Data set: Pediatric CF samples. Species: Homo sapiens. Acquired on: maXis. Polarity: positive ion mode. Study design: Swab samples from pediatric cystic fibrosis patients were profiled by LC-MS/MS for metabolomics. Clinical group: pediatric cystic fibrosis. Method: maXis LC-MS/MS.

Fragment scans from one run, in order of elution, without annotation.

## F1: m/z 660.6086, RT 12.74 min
<mass>309.2759 310.2770 311.2924 317.1700 318.1758 373.2297 389.2469 439.2014 447.2947 495.2648 496.2641 551.3259 552.3334 607.3912 608.3886 621.4188 657.5073 658.5204</mass>
<rel>0.39 0.11 0.43 0.20 0.14 0.11 0.10 0.30 0.11 1.00 0.29 0.91 0.14 0.30 0.16 0.15 0.11 0.12</rel>

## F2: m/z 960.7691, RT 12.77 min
<mass>133.1026 188.1584 226.9548 235.1005 239.1776 240.1772 257.1456 297.1645 297.2389 309.2786 310.2817 311.2844 443.2953 500.4184 894.7099 957.6778 957.7551 960.7620</mass>
<rel>0.05 0.05 0.13 0.05 0.06 0.05 0.06 0.05 0.05 1.00 0.19 0.08 0.06 0.05 0.05 0.06 0.06 0.20</rel>

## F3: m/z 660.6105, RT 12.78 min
<mass>117.0892 195.1245 233.1726 309.2786 310.2769 311.2900 312.2948 317.1685 351.2261 439.2020 495.2624 496.2646 551.3254 607.3878 608.3898 621.4206 657.5032 658.5349</mass>
<rel>0.08 0.09 0.12 1.00 0.13 0.50 0.12 0.38 0.16 0.16 0.60 0.09 0.36 0.15 0.12 0.13 0.10 0.12</rel>

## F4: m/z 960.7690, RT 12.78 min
<mass>124.0861 127.0764 133.0891 207.1485 309.2772 309.3393 310.2797 317.2514 353.2950 439.3431 525.4107 601.4633 793.6089 894.7012 957.6769 958.6785 958.7273 960.7770</mass>
<rel>0.07 0.05 0.05 0.06 1.00 0.07 0.17 0.05 0.05 0.05 0.06 0.05 0.05 0.05 0.06 0.07 0.06 0.13</rel>

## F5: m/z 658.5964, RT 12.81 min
<mass>98.9814 150.1314 157.1046 226.9494 308.2619 309.2750 310.2839 311.2933 312.2986 317.1698 318.1762 319.1683 329.2072 371.2579 375.2547 643.5806 655.5342 656.5290</mass>
<rel>0.09 0.05 0.06 0.07 0.07 1.00 0.23 0.27 0.13 0.42 0.09 0.06 0.08 0.08 0.09 0.06 0.27 0.11</rel>

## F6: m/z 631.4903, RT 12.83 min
<mass>158.9653 226.9498 235.0574 283.2611 284.2625 293.1740 305.1738 309.2754 310.2737 311.2938 317.1715 319.1891 320.1964 321.1828 347.2240 563.3812 629.4454 631.4902</mass>
<rel>0.06 0.11 0.06 1.00 0.12 0.06 0.08 0.08 0.09 0.09 0.17 0.64 0.10 0.09 0.08 0.07 0.09 0.20</rel>

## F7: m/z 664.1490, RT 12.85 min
<mass>117.0899 175.1329 186.1231 226.9514 311.2913 319.2264 351.2226 362.9335 389.2468 447.2930 495.2655 505.3295 563.3726 607.3849 608.3930 621.4196 661.4744 661.5319</mass>
<rel>0.46 0.40 0.46 0.40 1.00 0.34 0.50 0.36 0.59 0.80 0.57 0.64 0.39 0.81 0.45 0.83 0.40 0.60</rel>

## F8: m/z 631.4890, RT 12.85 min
<mass>151.1217 181.1236 226.9505 265.1978 275.1561 283.2597 284.2716 295.2026 305.1986 309.2719 310.2806 317.1832 319.1866 320.1923 345.2441 347.2163 629.4925 631.4969</mass>
<rel>0.09 0.07 0.12 0.09 0.08 0.64 0.22 0.09 0.07 0.18 0.20 0.07 1.00 0.19 0.16 0.20 0.11 0.30</rel>

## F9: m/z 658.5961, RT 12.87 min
<mass>122.1015 217.1181 255.2252 307.2614 309.2769 310.2825 311.2998 312.2993 317.1704 318.1733 343.2302 347.2218 361.2288 458.3014 655.5077 655.5425 656.5327 656.5885</mass>
<rel>0.08 0.07 0.07 0.32 1.00 0.22 0.43 0.15 0.73 0.16 0.09 0.08 0.13 0.07 0.17 0.12 0.08 0.10</rel>

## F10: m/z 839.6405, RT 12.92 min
<mass>139.1124 175.1377 226.9489 233.1720 278.2469 311.2949 362.9235 426.3131 430.9125 679.4564 680.6195 835.6991 836.6335 836.7152 837.6212 837.6593 837.7148 839.6338</mass>
<rel>0.14 0.17 0.13 0.32 0.12 0.23 0.19 0.13 0.16 0.13 0.15 0.17 0.14 0.32 0.32 0.31 0.31 1.00</rel>

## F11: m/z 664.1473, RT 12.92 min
<mass>117.0827 158.9627 159.1134 226.9339 304.2350 311.2877 379.2639 389.2590 409.2624 438.2819 447.2891 495.2609 505.3372 551.3364 552.3454 607.3820 661.5208 662.5390</mass>
<rel>0.29 0.34 0.23 0.31 0.21 0.45 0.28 0.22 0.33 0.39 0.41 1.00 0.29 0.32 0.28 0.40 0.62 0.64</rel>

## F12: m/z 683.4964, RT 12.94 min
<mass>115.0743 117.0934 157.1228 175.1330 186.1210 233.1699 291.2142 389.2495 447.2940 505.3327 563.3832 607.3934 608.3939 663.4536 664.4561 665.4579 679.4616 681.5462</mass>
<rel>0.20 0.31 0.25 0.25 0.24 0.26 0.26 0.19 0.27 0.22 0.20 0.49 0.37 1.00 0.69 0.23 0.51 0.24</rel>

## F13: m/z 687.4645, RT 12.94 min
<mass>117.0916 177.1167 186.1212 233.1723 247.8280 389.2411 438.2926 447.2946 467.8124 524.3430 554.3644 563.3907 621.4083 679.4556 684.6470 685.4353 685.5378 687.4606</mass>
<rel>0.10 0.08 0.07 0.10 0.08 0.09 0.07 0.21 0.06 0.06 0.07 0.07 0.11 0.12 0.06 1.00 0.26 0.31</rel>

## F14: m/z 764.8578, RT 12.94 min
<mass>117.0916 175.1312 233.1732 267.1766 313.1998 351.2243 389.2533 438.2839 447.2908 467.3062 467.8048 505.3284 563.3723 621.4164 737.5093 761.5637 762.6035 764.8538</mass>
<rel>0.59 0.85 1.00 0.64 0.65 0.69 0.74 0.57 0.93 0.69 0.70 0.62 0.90 0.98 0.57 0.82 0.56 0.83</rel>

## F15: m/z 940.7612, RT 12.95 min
<mass>83.0489 91.0522 283.2621 284.2535 430.9227 542.3941 566.8971 592.9357 595.4681 623.4642 624.4920 625.5132 631.4750 792.6107 923.7073 937.6813 937.7509 940.7690</mass>
<rel>0.09 0.09 1.00 0.08 0.08 0.07 0.08 0.07 0.09 0.08 0.10 0.07 0.09 0.08 0.10 0.24 0.10 0.40</rel>

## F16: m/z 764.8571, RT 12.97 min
<mass>117.0869 157.1219 175.1328 215.1414 233.1772 244.1627 351.2098 409.2712 438.2838 447.2997 467.3074 505.3394 679.4571 737.5024 738.5014 761.5789 762.5922 764.8499</mass>
<rel>0.52 1.00 0.60 0.69 0.54 0.54 0.43 0.56 0.73 0.97 0.67 0.60 0.48 0.43 0.64 0.74 0.78 0.72</rel>

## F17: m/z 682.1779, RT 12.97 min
<mass>117.0897 175.1350 233.1743 309.2219 337.1044 338.1081 365.1328 447.2936 551.3295 563.3738 607.3925 608.3989 621.4196 663.4463 664.4537 679.4631 679.5328 680.5336</mass>
<rel>0.38 0.37 0.29 0.17 0.31 0.21 1.00 0.28 0.18 0.24 0.49 0.21 0.18 0.82 0.34 0.21 0.27 0.35</rel>

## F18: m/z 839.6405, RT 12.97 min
<mass>133.0857 157.1238 175.1405 209.1527 226.9488 233.1740 311.2891 377.3169 414.9628 447.2854 475.3324 706.6290 835.6848 836.6378 836.7119 837.6076 837.7179 839.6434</mass>
<rel>0.12 0.12 0.14 0.19 0.12 0.24 0.18 0.13 0.12 0.22 0.13 0.24 0.15 0.13 0.31 0.32 0.18 1.00</rel>

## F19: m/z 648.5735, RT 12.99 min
<mass>89.0561 119.0970 135.1134 157.1013 183.1035 255.2304 255.2668 256.2325 283.2596 297.2800 298.2792 307.1735 307.1893 309.1521 309.2747 319.1812 337.1021 338.1020</mass>
<rel>0.04 0.03 0.03 0.03 0.06 1.00 0.04 0.08 0.20 0.08 0.05 0.03 0.04 0.03 0.12 0.05 0.29 0.05</rel>

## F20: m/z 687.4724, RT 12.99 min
<mass>175.1327 186.1199 313.2025 371.2398 389.2473 438.2824 447.2879 467.3067 495.3165 496.3369 505.3380 506.3363 554.3814 563.3843 621.4222 679.4597 685.4333 685.5160</mass>
<rel>0.14 0.11 0.16 0.14 0.22 0.21 0.27 0.15 0.12 0.13 0.14 0.12 0.13 0.13 0.23 0.36 1.00 0.36</rel>

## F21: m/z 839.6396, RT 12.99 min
<mass>117.0893 149.1361 175.1337 195.1445 215.1669 233.1684 235.1567 253.1925 291.2195 311.2964 430.9158 566.8815 706.6323 836.7035 837.5803 837.6353 837.7085 839.6407</mass>
<rel>0.27 0.20 0.31 0.20 0.28 0.20 0.22 0.20 0.25 0.23 0.22 0.20 0.30 0.34 0.27 0.24 0.40 1.00</rel>

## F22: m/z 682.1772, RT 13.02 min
<mass>117.0903 157.1226 175.1312 233.1753 234.1785 291.2130 337.1087 365.1343 389.2483 390.2474 505.3326 563.3792 607.3840 621.4114 663.4473 679.4576 679.5295 680.5416</mass>
<rel>0.59 0.21 0.40 0.33 0.20 0.20 0.54 1.00 0.36 0.19 0.27 0.35 0.26 0.25 0.40 0.41 0.32 0.28</rel>

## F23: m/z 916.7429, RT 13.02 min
<mass>167.1055 226.9527 293.2429 309.2767 310.2886 311.2926 327.2238 362.2567 365.1378 385.2213 389.8514 402.3431 403.2802 575.4977 853.6391 913.6925 914.6623 916.7325</mass>
<rel>0.06 0.05 0.05 1.00 0.16 0.05 0.06 0.05 0.07 0.05 0.05 0.06 0.05 0.06 0.05 0.20 0.11 0.24</rel>

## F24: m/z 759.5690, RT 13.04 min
<mass>115.0761 117.0920 175.1313 233.1752 273.1881 291.2137 371.2342 389.2440 438.7910 448.3122 496.3248 505.3326 563.3750 621.4142 679.4406 737.4891 757.5706 759.5782</mass>
<rel>0.30 0.57 1.00 0.82 0.37 0.55 0.39 0.32 0.29 0.26 0.38 0.55 0.36 0.36 0.32 0.31 0.52 0.69</rel>

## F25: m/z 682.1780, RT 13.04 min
<mass>115.0738 117.0907 157.1214 175.1308 233.1738 291.2195 337.1022 365.1352 366.1363 409.2599 438.2881 467.3092 505.3310 563.3721 607.3909 621.4200 679.4708 679.5279</mass>
<rel>0.24 0.76 0.38 0.54 0.48 0.34 0.44 1.00 0.46 0.27 0.36 0.52 0.35 0.37 0.27 0.36 0.36 0.30</rel>

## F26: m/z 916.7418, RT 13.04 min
<mass>93.0753 143.0704 149.1302 151.1137 209.1143 223.1289 236.1551 245.2352 309.2784 310.2818 370.9674 699.4808 731.5752 912.6580 913.6680 913.7390 914.7316 916.7474</mass>
<rel>0.04 0.03 0.03 0.03 0.03 0.04 0.04 0.04 1.00 0.25 0.03 0.04 0.04 0.04 0.09 0.07 0.06 0.15</rel>

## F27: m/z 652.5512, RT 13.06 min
<mass>95.0903 109.0250 127.1146 147.1222 174.1366 195.0970 255.2316 267.3040 337.1021 338.1169 344.2320 367.2243 371.2543 397.2776 423.1230 499.4104 583.4761 652.5547</mass>
<rel>0.07 0.07 0.08 0.09 0.06 0.07 0.10 0.07 1.00 0.13 0.09 0.07 0.12 0.07 0.06 0.15 0.08 0.25</rel>

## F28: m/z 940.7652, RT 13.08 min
<mass>125.1372 140.1510 143.1054 147.1166 226.9532 283.2625 284.2632 315.2802 341.2100 415.3433 467.3771 555.2866 601.4986 735.5588 937.7160 938.7075 938.7640 940.7633</mass>
<rel>0.08 0.08 0.10 0.11 0.10 1.00 0.20 0.08 0.09 0.15 0.11 0.09 0.11 0.08 0.17 0.18 0.17 0.47</rel>

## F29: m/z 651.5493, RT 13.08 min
<mass>107.0862 109.0842 109.0986 121.1031 133.1024 151.1105 165.0956 199.1454 255.2297 295.1849 313.2126 337.1042 338.1074 371.2473 393.2750 499.4192 649.5201 651.5498</mass>
<rel>0.06 0.06 0.07 0.06 0.09 0.06 0.09 0.07 0.45 0.12 0.08 1.00 0.09 0.10 0.08 0.06 0.08 0.39</rel>

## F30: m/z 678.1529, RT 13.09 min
<mass>115.0746 117.0947 157.1170 186.1046 197.1129 233.1732 281.2390 283.2589 337.1048 338.1101 365.1340 366.1358 505.3326 621.4380 663.4614 663.5029 675.5281 676.5302</mass>
<rel>0.11 0.16 0.15 0.11 0.13 0.26 0.13 0.13 0.76 0.31 1.00 0.29 0.16 0.17 0.19 0.12 0.13 0.16</rel>

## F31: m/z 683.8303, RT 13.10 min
<mass>115.0746 117.0900 175.1324 197.1122 215.1426 233.1739 244.1662 291.2192 389.2477 409.2647 447.2894 467.3089 496.3310 505.3399 563.3747 621.4166 679.4598 681.5408</mass>
<rel>0.39 0.79 0.84 0.31 0.31 1.00 0.41 0.48 0.39 0.61 0.76 0.34 0.33 0.61 0.74 0.48 0.66 0.38</rel>

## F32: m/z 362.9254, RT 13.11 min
<mass>90.9748 105.0328 107.0418 150.1042 158.9642 163.0728 163.1229 164.0777 177.1293 183.1041 232.0913 243.1006 279.1165 297.1628 306.1617 345.2291 360.2268 361.1091</mass>
<rel>0.76 0.67 0.13 0.19 0.61 1.00 0.17 0.48 0.23 0.18 0.14 0.25 0.13 0.21 0.14 0.13 0.18 0.13</rel>

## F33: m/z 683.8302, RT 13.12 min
<mass>117.0911 157.1203 175.1324 186.1234 215.1433 233.1733 273.1870 389.2498 409.2649 438.2862 447.2938 448.2949 505.3315 563.3715 621.4208 622.4169 679.4635 680.4603</mass>
<rel>1.00 0.26 0.49 0.67 0.39 0.60 0.31 0.46 0.50 0.30 0.76 0.27 0.70 0.53 0.54 0.31 0.80 0.29</rel>

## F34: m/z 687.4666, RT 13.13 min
<mass>157.1219 175.1321 186.1214 233.1764 389.2484 390.2484 409.2650 409.7682 447.2907 467.3081 496.3235 505.3355 563.3768 621.4164 622.4164 679.4650 685.5444 687.4667</mass>
<rel>0.56 0.39 0.41 0.40 0.74 0.30 0.51 0.39 0.53 0.47 0.36 0.44 0.48 0.52 0.31 0.51 0.38 1.00</rel>

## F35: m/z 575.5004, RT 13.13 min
<mass>162.9769 194.0996 231.0348 231.2550 262.1037 299.3689 300.8963 337.1042 338.0139 339.1187 345.2807 365.1347 487.3199 505.3299 538.3289 572.4191 573.4338 575.4995</mass>
<rel>0.09 0.09 0.08 0.08 0.08 0.11 0.08 0.25 0.07 0.09 0.08 0.11 0.08 0.10 0.08 0.08 0.08 1.00</rel>

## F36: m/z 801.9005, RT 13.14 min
<mass>117.0932 157.1208 175.1327 233.1782 234.1769 273.1901 362.9196 447.2939 465.3286 467.3076 503.3133 505.3339 563.3902 621.4078 679.4791 795.5499 798.5857 799.6040</mass>
<rel>0.39 0.33 1.00 0.27 0.16 0.18 0.16 0.18 0.19 0.30 0.18 0.24 0.32 0.17 0.21 0.24 0.17 0.28</rel>

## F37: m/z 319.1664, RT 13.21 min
<mass>120.0760 139.0599 161.0688 176.0929 198.0818 213.1133 214.1151 215.1022 236.1104 237.1155 238.1099 248.1099 260.1437 261.0943 278.1360 279.1444 317.1707 319.1674</mass>
<rel>0.06 0.06 0.05 0.07 0.07 0.59 0.06 0.06 0.06 0.13 0.09 0.06 0.07 0.06 0.18 0.07 0.08 1.00</rel>

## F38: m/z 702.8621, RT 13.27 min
<mass>133.0828 158.9624 190.9403 226.9514 227.9678 294.9395 337.1020 353.2135 362.9290 363.9062 365.1331 368.8828 388.8536 430.9146 444.4839 479.2575 498.8944 562.0228</mass>
<rel>0.05 0.11 0.03 1.00 0.03 0.08 0.03 0.04 0.17 0.04 0.06 0.04 0.03 0.14 0.05 0.04 0.04 0.04</rel>
